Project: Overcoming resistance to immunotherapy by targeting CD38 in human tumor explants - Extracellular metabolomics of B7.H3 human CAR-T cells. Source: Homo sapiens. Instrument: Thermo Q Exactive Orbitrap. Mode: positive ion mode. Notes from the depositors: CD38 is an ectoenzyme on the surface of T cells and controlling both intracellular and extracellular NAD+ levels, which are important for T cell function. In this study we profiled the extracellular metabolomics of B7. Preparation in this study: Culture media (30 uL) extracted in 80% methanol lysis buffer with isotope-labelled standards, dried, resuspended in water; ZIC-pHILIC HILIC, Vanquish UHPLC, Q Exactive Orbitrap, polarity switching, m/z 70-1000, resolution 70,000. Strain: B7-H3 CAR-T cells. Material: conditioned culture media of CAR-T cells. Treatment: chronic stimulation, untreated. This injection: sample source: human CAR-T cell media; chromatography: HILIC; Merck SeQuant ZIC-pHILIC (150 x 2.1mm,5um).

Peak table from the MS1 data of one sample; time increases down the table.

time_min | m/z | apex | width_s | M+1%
2.23 | 222.113 | 7.8e5 | 9 | -
2.23 | 294.109 | 7.6e5 | 18 | -
2.23 | 476.093 | 7.2e5 | 8 | -
2.23 | 200.146 | 7.2e5 | 10 | -
2.23 | 165.102 | 6.7e5 | 11 | -
2.23 | 284.133 | 6.5e5 | 8 | -
2.23 | 165.077 | 6.3e5 | 6 | -
2.23 | 169.086 | 6.3e5 | 25 | -
2.23 | 85.076 | 5.4e5 | 10 | -
2.23 | 244.119 | 4.8e5 | 8 | -
2.23 | 292.129 | 4.3e5 | 28 | -
2.23 | 631.243 | 4.2e5 | 9 | -
2.23 | 223.140 | 4.0e5 | 9 | -
2.23 | 230.139 | 3.7e5 | 13 | -
2.23 | 193.134 | 3.7e5 | 43 | -
2.24 | 225.087 | 2.2e6 | 13 | -
2.24 | 178.098 | 1.7e6 | 13 | -
2.24 | 260.140 | 1.5e6 | 12 | -
2.24 | 166.087 | 4.3e5 | 25 | -
2.24 | 300.144 | 3.9e5 | 24 | -
2.26 | 208.108 | 2.2e6 | 21 | -
2.26 | 358.207 | 1.6e6 | 8 | -
2.26 | 184.097 | 1.4e6 | 15 | -
2.26 | 177.112 | 6.7e5 | 16 | -
2.26 | 248.122 | 6.7e5 | 14 | -
2.26 | 180.077 | 5.4e5 | 8 | -
2.26 | 217.098 | 5.1e5 | 15 | -
2.26 | 219.124 | 4.7e5 | 29 | -
2.28 | 215.085 | 1.3e6 | 13 | -
2.28 | 274.092 | 1.0e6 | 15 | -
2.28 | 271.165 | 9.1e5 | 23 | -
2.28 | 130.123 | 7.4e5 | 14 | -
2.28 | 128.107 | 5.8e5 | 32 | -
2.28 | 153.139 | 3.9e5 | 10 | -
2.30 | 240.070 | 2.8e6 | 24 | -
2.30 | 132.102 | 2.0e6 | 37 | -
2.30 | 152.082 | 1.8e6 | 20 | -
2.30 | 166.050 | 1.0e6 | 15 | -
2.30 | 269.113 | 9.1e5 | 22 | -
2.30 | 279.098 | 8.9e5 | 36 | -
